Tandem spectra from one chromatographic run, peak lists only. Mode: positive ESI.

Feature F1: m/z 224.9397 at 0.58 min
peak	Mass	Abundance
1	201.9240	100
2	219.9347	68
3	219.9845	56
4	224.9403	51
5	129.0204	40
6	128.0194	32
7	191.9897	18
8	200.9233	13
9	201.9740	13
10	218.9334	8

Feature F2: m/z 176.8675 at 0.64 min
peak	Mass	Abundance
1	80.9484	100
2	82.9454	45
3	136.0010	42
4	154.0114	29
5	118.0353	5
6	158.9722	5
7	117.9907	3
8	131.0857	3
9	159.0810	3

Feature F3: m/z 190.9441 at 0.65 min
peak	Mass	Abundance
1	180.9599	100
2	105.0037	41
3	84.9602	27
4	86.9932	20
5	152.9649	20
6	128.0195	16
7	168.0062	13
8	80.9485	13
9	190.9442	11
10	137.0120	9

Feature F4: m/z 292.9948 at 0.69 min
peak	Mass	Abundance
1	214.9809	100
2	154.9776	81
3	232.9914	45
4	172.9882	44
5	136.9668	5
6	139.9541	2

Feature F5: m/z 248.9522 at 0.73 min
peak	Mass	Abundance
1	202.9205	100
2	225.9363	91
3	220.9309	66
4	128.0193	43
5	130.0167	24
6	211.9530	18
7	243.9474	16
8	110.0090	8
9	100.0248	5
10	105.0036	5

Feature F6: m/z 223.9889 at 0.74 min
peak	Mass	Abundance
1	218.9834	100
2	200.9232	39
3	190.9886	37
4	218.9344	27
5	200.9728	23
6	128.0193	23
7	134.9988	10
8	162.9937	8
9	172.9780	5
10	105.0037	4

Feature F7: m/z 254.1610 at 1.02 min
peak	Mass	Abundance
1	195.1127	100
2	254.1592	81
3	194.1288	14
4	167.1178	9
5	237.1348	5
6	125.0710	3
7	123.0919	3
8	98.0617	2

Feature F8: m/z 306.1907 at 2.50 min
peak	Mass	Abundance
1	288.1322	100
2	261.1257	86
3	288.1639	77
4	75.0769	58
5	256.9094	57
6	248.0366	54
7	275.9779	53

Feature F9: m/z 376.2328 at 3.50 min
peak	Mass	Abundance
1	236.1492	100
2	376.2360	68
3	358.2223	54
4	340.2116	20
5	144.1017	9
6	95.0860	8
7	246.0746	3
8	81.0704	3
9	123.0803	2
10	358.1773	2

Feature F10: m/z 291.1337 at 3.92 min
peak	Mass	Abundance
1	245.1285	100
2	291.1325	64
3	273.1235	54
4	274.1070	25
5	124.0758	21
6	246.1115	11
7	230.1183	10
8	228.1020	9
9	200.1074	7
10	215.1175	6

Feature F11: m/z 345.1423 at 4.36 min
peak	Mass	Abundance
1	345.1403	100
2	204.0630	30
3	207.0495	5
4	327.1292	4
5	206.1172	3
6	206.0429	2
7	327.1662	2
8	146.0574	2
9	310.1375	2
10	109.0646	2

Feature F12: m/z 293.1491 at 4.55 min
peak	Mass	Abundance
1	293.1473	100
2	206.0811	50
3	248.1281	41
4	220.0966	19
5	223.1080	16
6	275.1335	11
7	152.0704	10
8	205.0976	9
9	124.0758	9
10	187.1123	7

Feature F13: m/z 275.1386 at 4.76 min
peak	Mass	Abundance
1	275.1368	100
2	257.1281	86
3	214.0864	63
4	188.1070	59
5	229.0985	58
6	257.0922	51
7	105.0703	37
8	242.1054	32
9	228.0890	17
10	247.1436	17

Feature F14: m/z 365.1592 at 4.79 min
peak	Mass	Abundance
1	365.1568	100
2	133.1011	53
3	231.1380	53
4	347.1489	45
5	347.1861	31
6	135.1169	29
7	301.1434	27
8	329.1758	25
9	329.1377	24
10	107.0858	22

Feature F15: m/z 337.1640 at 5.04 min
peak	Mass	Abundance
1	337.1630	100
2	319.1539	31
3	301.1433	18
4	273.1491	15
5	171.1166	12
6	259.1328	11
7	255.1382	11
8	231.1380	11
9	213.1277	10
10	319.1163	10

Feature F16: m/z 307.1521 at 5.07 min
peak	Mass	Abundance
1	307.1523	100
2	289.1439	10
3	243.1379	6
4	109.1015	6
5	261.1490	6
6	271.1323	6
7	201.1278	5
8	145.1014	5
9	187.1119	5
10	173.0969	5

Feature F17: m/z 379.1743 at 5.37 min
peak	Mass	Abundance
1	379.1721	100
2	361.1643	22
3	315.1597	12
4	297.1492	10
5	343.1544	9
6	333.1702	8
7	255.1384	7
8	315.1222	7
9	301.1445	6
10	163.0751	6

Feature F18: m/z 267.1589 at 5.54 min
peak	Mass	Abundance
1	267.1566	100
2	249.1483	71
3	151.0752	42
4	193.0864	40
5	231.1380	38
6	189.1272	30
7	119.0857	26
8	161.0961	23
9	107.0856	22
10	97.0653	20

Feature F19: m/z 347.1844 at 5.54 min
peak	Mass	Abundance
1	347.1844	100
2	329.1417	19
3	329.1744	16
4	301.1446	12
5	221.1173	11
6	283.1331	10
7	137.0597	10
8	311.1651	10
9	283.1689	10
10	227.1064	10

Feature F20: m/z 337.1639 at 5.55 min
peak	Mass	Abundance
1	337.1630	100
2	319.1540	46
3	301.1433	20
4	227.1435	19
5	273.1483	18
6	231.1376	16
7	107.0861	15
8	133.1015	14
9	119.0858	14
10	255.1384	13

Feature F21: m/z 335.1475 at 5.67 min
peak	Mass	Abundance
1	335.1472	100
2	317.1382	21
3	317.1755	19
4	271.1334	15
5	289.1444	15
6	277.1045	14
7	243.1389	11
8	271.1691	11
9	95.0860	10
10	173.0964	9

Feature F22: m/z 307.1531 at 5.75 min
peak	Mass	Abundance
1	307.1524	100
2	289.1777	22
3	289.1475	20
4	243.1377	16
5	159.1170	14
6	109.0653	14
7	261.1475	14
8	247.1321	12
9	107.0859	11
10	161.0962	11

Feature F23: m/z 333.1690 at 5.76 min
peak	Mass	Abundance
1	333.1681	100
2	287.1383	18
3	315.1592	17
4	269.1543	17
5	241.0972	12
6	315.1261	12
7	297.1485	11
8	283.1069	11
9	287.1653	11
10	161.0961	10

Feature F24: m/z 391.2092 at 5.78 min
peak	Mass	Abundance
1	149.0233	100
2	391.2095	74
3	373.2041	17
4	373.1569	10
5	329.2094	10
6	167.0340	6
7	327.1581	5
8	355.1894	4
9	133.1009	4
10	135.0805	4

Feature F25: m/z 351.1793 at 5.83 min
peak	Mass	Abundance
1	351.1779	100
2	333.1694	18
3	333.1321	14
4	119.0857	13
5	171.1167	13
6	287.1641	13
7	315.1585	12
8	333.2047	11
9	273.1855	11
10	159.1168	10

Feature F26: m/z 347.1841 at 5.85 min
peak	Mass	Abundance
1	347.1835	100
2	329.1687	21
3	329.1428	19
4	311.1656	12
5	301.1444	10
6	135.0804	10
7	133.1012	9
8	107.0858	9
9	159.1173	9
10	283.1701	9

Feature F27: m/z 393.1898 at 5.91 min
peak	Mass	Abundance
1	393.1878	100
2	375.1783	30
3	375.2165	21
4	357.1693	18
5	375.1420	18
6	329.1759	17
7	107.0860	16
8	109.0650	14
9	311.1637	14
10	109.1016	14

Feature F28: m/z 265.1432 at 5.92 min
peak	Mass	Abundance
1	265.1422	100
2	247.1326	72
3	229.1221	55
4	201.1272	46
5	123.0442	34
6	107.0857	31
7	95.0860	21
8	155.0336	20
9	187.1119	19
10	211.1115	18

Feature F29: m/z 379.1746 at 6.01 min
peak	Mass	Abundance
1	379.1707	100
2	361.1637	34
3	315.1582	22
4	343.1540	21
5	109.0651	20
6	269.1541	17
7	333.1695	16
8	297.1492	16
9	227.1428	15
10	149.0962	15

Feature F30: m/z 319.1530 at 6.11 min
peak	Mass	Abundance
1	319.1524	100
2	301.1445	21
3	273.1484	15
4	159.1165	13
5	133.1013	13
6	107.0860	12
7	109.1016	12
8	119.0856	12
9	255.1380	11
10	121.1011	11

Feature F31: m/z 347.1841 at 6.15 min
peak	Mass	Abundance
1	347.1838	100
2	329.1754	20
3	329.1386	16
4	311.1647	12
5	283.1693	11
6	283.1332	10
7	301.1448	9
8	301.1809	9
9	119.0858	9
10	195.1170	8

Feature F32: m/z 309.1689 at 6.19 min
peak	Mass	Abundance
1	309.1683	100
2	111.0443	77
3	291.1595	48
4	155.1067	48
5	97.0651	27
6	137.0961	26
7	95.0860	24
8	273.1488	24
9	109.1017	19
10	119.0857	19

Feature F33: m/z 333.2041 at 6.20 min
peak	Mass	Abundance
1	333.2041	100
2	315.1599	14
3	315.1954	11
4	287.1641	9
5	119.0859	9
6	269.1538	9
7	105.0703	7
8	227.1435	7
9	109.0652	7
10	149.0964	7

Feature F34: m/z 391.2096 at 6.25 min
peak	Mass	Abundance
1	149.0233	100
2	391.2083	65
3	257.1288	15
4	373.1995	7
5	373.1654	7
6	167.0337	6
7	242.1043	5
8	109.0653	4
9	329.1746	4
10	355.1894	4

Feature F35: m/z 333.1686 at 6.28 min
peak	Mass	Abundance
1	333.1678	100
2	187.1115	27
3	315.1590	27
4	315.1957	21
5	107.0859	19
6	233.1174	17
7	95.0497	16
8	315.1216	15
9	81.0704	15
10	287.1649	15

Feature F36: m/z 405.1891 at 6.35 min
peak	Mass	Abundance
1	405.1877	100
2	387.1791	18
3	183.1175	12
4	224.1561	11
5	109.1015	11
6	211.1472	10
7	209.1315	10
8	197.1328	10
9	121.1013	10
10	299.2119	10

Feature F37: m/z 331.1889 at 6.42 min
peak	Mass	Abundance
1	331.1890	100
2	313.1752	12
3	285.1850	8
4	285.1491	8
5	313.1168	7
6	183.1169	7
7	105.0704	6
8	313.1444	6
9	93.0705	6
10	121.1014	6

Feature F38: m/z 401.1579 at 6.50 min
peak	Mass	Abundance
1	385.1639	100
2	339.1600	67
3	385.2040	60
4	119.0858	57
5	95.0497	57
6	109.0650	53
7	131.0859	52
8	83.0499	52
9	107.0859	52
10	171.1173	51

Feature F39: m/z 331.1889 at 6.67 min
peak	Mass	Abundance
1	331.1887	100
2	313.1799	17
3	151.0752	11
4	189.1279	10
5	273.1468	8
6	313.1440	7
7	123.0809	7
8	95.0861	7
9	275.1285	7
10	105.0703	6

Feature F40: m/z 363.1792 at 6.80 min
peak	Mass	Abundance
1	363.1780	100
2	345.1697	28
3	327.1591	15
4	299.1643	13
5	257.1531	11
6	133.1013	11
7	119.0854	10
8	317.1744	10
9	109.0653	10
10	109.1017	10

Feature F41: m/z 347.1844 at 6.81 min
peak	Mass	Abundance
1	347.1837	100
2	329.1746	17
3	283.1694	11
4	301.1799	9
5	145.1014	8
6	122.0604	8
7	119.0861	8
8	303.1566	7
9	269.1541	7
10	311.1643	7

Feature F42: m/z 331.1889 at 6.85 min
peak	Mass	Abundance
1	331.1884	100
2	313.1800	12
3	125.0960	9
4	107.0858	8
5	313.1426	7
6	145.1015	6
7	147.0807	6
8	157.1011	6
9	271.1695	6
10	273.1463	6

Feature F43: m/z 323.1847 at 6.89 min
peak	Mass	Abundance
1	323.1837	100
2	305.1744	41
3	151.0755	40
4	277.1801	19
5	109.1013	19
6	107.0859	18
7	287.1645	18
8	205.1220	17
9	121.1012	17
10	259.1691	16

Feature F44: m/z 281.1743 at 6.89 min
peak	Mass	Abundance
1	151.0753	100
2	281.1733	70
3	193.0860	61
4	263.1642	50
5	249.1483	49
6	189.1274	40
7	213.1274	40
8	207.1015	36
9	119.0856	36
10	147.0806	33

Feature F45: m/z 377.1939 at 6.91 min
peak	Mass	Abundance
1	377.1931	100
2	359.2208	7
3	107.0858	6
4	359.1466	5
5	359.1848	5
6	145.1015	4
7	95.0858	4
8	95.0493	4
9	151.0752	4
10	163.1115	4

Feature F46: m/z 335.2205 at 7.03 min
peak	Mass	Abundance
1	335.2198	100
2	317.1740	37
3	299.2007	35
4	317.2106	29
5	145.1013	24
6	107.0860	24
7	171.1166	22
8	95.0860	22
9	121.1012	21
10	159.1170	20

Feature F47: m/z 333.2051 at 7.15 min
peak	Mass	Abundance
1	333.2044	100
2	315.1959	26
3	315.1591	21
4	107.0856	19
5	119.0856	17
6	109.1016	15
7	135.0806	14
8	121.1016	14
9	287.1643	13
10	133.1016	13

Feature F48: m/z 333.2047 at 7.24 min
peak	Mass	Abundance
1	333.2042	100
2	315.1951	26
3	107.0859	21
4	109.1015	21
5	315.1584	18
6	145.1014	16
7	133.1012	15
8	93.0702	15
9	171.1167	15
10	297.1855	14

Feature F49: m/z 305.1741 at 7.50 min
peak	Mass	Abundance
1	305.1732	100
2	287.1638	31
3	177.1272	30
4	181.0857	29
5	159.1168	16
6	259.1691	16
7	107.0859	14
8	109.1014	13
9	269.1544	12
10	247.1325	11

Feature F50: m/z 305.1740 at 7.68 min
peak	Mass	Abundance
1	305.1733	100
2	163.0754	47
3	205.1221	42
4	287.1637	33
5	135.0804	23
6	221.1181	22
7	245.1544	20
8	247.1330	14
9	133.1012	13
10	119.0854	13

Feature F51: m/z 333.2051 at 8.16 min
peak	Mass	Abundance
1	333.2039	100
2	315.1953	26
3	133.1019	21
4	315.1585	20
5	109.1016	19
6	107.0857	18
7	81.0704	18
8	95.0859	17
9	157.1013	17
10	93.0703	15

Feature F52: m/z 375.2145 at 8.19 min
peak	Mass	Abundance
1	375.2152	100
2	107.0861	8
3	357.2077	8
4	95.0861	7
5	109.1016	7
6	93.0705	6
7	95.0499	6
8	81.0705	6
9	357.1674	6
10	149.0964	6

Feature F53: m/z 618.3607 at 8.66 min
peak	Mass	Abundance
1	618.3614	100
2	540.3298	80
3	429.2975	75
4	558.3409	42
5	528.3325	21
6	600.3495	19
7	152.0318	8
8	206.0737	4
9	503.5025	4
10	95.0860	3

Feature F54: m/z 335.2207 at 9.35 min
peak	Mass	Abundance
1	335.2188	100
2	125.0598	84
3	235.1327	77
4	317.2107	62
5	207.1380	61
6	111.0807	59
7	175.1121	32
8	109.0652	29
9	95.0496	29
10	135.0806	25

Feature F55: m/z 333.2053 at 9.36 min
peak	Mass	Abundance
1	333.2044	100
2	315.1949	27
3	93.0702	24
4	107.0859	24
5	121.1015	23
6	119.0857	22
7	133.1013	21
8	145.1013	21
9	81.0704	20
10	105.0703	18

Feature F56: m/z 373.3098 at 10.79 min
peak	Mass	Abundance
1	109.1015	100
2	107.0859	87
3	95.0859	83
4	81.0705	80
5	121.1012	61
6	119.0857	60
7	373.3143	57
8	93.0704	56
9	105.0703	49
10	159.1167	49

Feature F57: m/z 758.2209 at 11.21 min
peak	Mass	Abundance
1	299.0616	100
2	359.0282	37
3	91.0579	36
4	167.0554	30
5	239.0949	26
6	149.0447	22
7	225.0430	19
8	344.9763	16
9	281.0510	15
10	221.0842	13

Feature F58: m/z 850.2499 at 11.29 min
peak	Mass	Abundance
1	355.0696	100
2	91.0579	65
3	299.0616	58
4	359.0276	58
5	285.0092	55
6	371.1005	24
7	167.0550	24
8	225.0433	21
9	223.0638	20
10	268.9787	18

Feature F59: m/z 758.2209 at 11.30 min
peak	Mass	Abundance
1	299.0614	100
2	359.0281	35
3	91.0578	34
4	167.0553	30
5	239.0948	25
6	149.0448	23
7	225.0427	18
8	281.0508	15
9	344.9760	15
10	415.0362	14

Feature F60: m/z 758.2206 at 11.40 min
peak	Mass	Abundance
1	299.0615	100
2	91.0578	38
3	359.0282	37
4	167.0553	35
5	239.0948	25
6	149.0448	24
7	225.0427	21
8	344.9762	17
9	281.0507	15
10	355.0698	12

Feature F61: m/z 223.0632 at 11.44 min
peak	Mass	Abundance
1	223.0634	100
2	163.1121	25
3	107.0864	22
4	164.0816	20
5	112.0868	17
6	135.1169	16
7	135.0808	15
8	195.8059	14
9	189.0495	13
10	95.0611	13

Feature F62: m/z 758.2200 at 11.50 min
peak	Mass	Abundance
1	299.0614	100
2	359.0281	35
3	91.0578	35
4	167.0553	34
5	239.0947	24
6	149.0448	24
7	225.0428	20
8	344.9761	16
9	281.0507	15
10	355.0695	12

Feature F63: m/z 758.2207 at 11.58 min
peak	Mass	Abundance
1	299.0614	100
2	91.0578	39
3	359.0280	36
4	167.0553	33
5	239.0947	25
6	149.0448	24
7	225.0427	20
8	344.9760	16
9	281.0506	15
10	355.0697	13

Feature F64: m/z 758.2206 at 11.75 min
peak	Mass	Abundance
1	299.0615	100
2	91.0578	39
3	359.0282	37
4	167.0553	34
5	239.0948	25
6	149.0448	25
7	225.0427	20
8	344.9762	16
9	281.0506	14
10	415.0368	12

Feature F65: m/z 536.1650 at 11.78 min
peak	Mass	Abundance
1	299.0616	100
2	167.0555	25
3	149.0448	20
4	344.9762	18
5	281.0509	16
6	91.0579	9
7	415.0366	8
8	283.0301	8
9	359.0278	7
10	239.0954	7

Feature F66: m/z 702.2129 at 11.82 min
peak	Mass	Abundance
1	91.0578	100
2	355.0696	98
3	299.0615	80
4	359.0281	78
5	285.0094	75
6	223.0635	46
7	225.0427	43
8	429.0885	26
9	167.0553	26
10	371.1007	24

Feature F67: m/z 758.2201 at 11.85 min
peak	Mass	Abundance
1	299.0616	100
2	91.0579	40
3	359.0285	40
4	167.0553	32
5	239.0948	26
6	149.0449	23
7	225.0430	20
8	344.9766	20
9	281.0507	14
10	429.0881	13

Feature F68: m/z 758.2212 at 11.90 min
peak	Mass	Abundance
1	299.0615	100
2	359.0284	39
3	167.0554	37
4	91.0579	35
5	239.0947	26
6	149.0448	26
7	225.0426	20
8	344.9764	16
9	281.0510	14
10	355.0705	12

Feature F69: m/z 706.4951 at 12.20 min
peak	Mass	Abundance
1	495.2655	100
2	551.3284	54
3	607.3910	52
4	439.2025	48
5	383.1411	26
6	663.4538	24
7	327.0775	10
8	439.1418	3
9	325.7056	2
10	366.4426	2

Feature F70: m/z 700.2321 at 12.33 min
peak	Mass	Abundance
1	355.0700	100
2	299.0615	88
3	91.0579	81
4	285.0089	54
5	359.0284	50
6	225.0430	40
7	239.0954	29
8	167.0554	29
9	371.1012	29
10	223.0635	27

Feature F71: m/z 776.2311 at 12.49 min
peak	Mass	Abundance
1	299.0617	100
2	355.0698	98
3	91.0579	77
4	359.0282	70
5	285.0096	67
6	223.0641	33
7	371.1020	28
8	167.0555	26
9	225.0426	25
10	429.0890	20

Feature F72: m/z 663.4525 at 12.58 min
peak	Mass	Abundance
1	495.2654	100
2	439.2027	67
3	383.1402	60
4	551.3286	50
5	327.0782	33
6	607.3931	22
7	439.1408	4
8	112.8761	3
9	206.9945	3
10	650.2638	3

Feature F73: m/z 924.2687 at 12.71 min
peak	Mass	Abundance
1	355.0696	100
2	91.0579	78
3	359.0283	67
4	299.0616	64
5	285.0098	49
6	429.0887	27
7	167.0554	24
8	225.0427	22
9	371.1021	17
10	373.0809	17

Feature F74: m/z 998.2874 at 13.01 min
peak	Mass	Abundance
1	355.0695	100
2	299.0614	64
3	359.0285	62
4	91.0579	55
5	285.0098	52
6	225.0430	18
7	167.0555	16
8	429.0875	15
9	371.1029	14
10	149.0449	13

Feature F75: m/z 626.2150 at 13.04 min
peak	Mass	Abundance
1	355.0697	100
2	299.0615	64
3	91.0578	58
4	285.0095	54
5	223.0634	44
6	359.0280	32
7	225.0428	31
8	371.1009	25
9	268.9782	15
10	429.0884	14

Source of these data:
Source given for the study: environmental samples
Acquired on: Q Exactive
Preparation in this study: Seawater solid-phase extraction on PPL cartridges, analysed by untargeted LC-MS/MS on a Q Exactive.
Sample: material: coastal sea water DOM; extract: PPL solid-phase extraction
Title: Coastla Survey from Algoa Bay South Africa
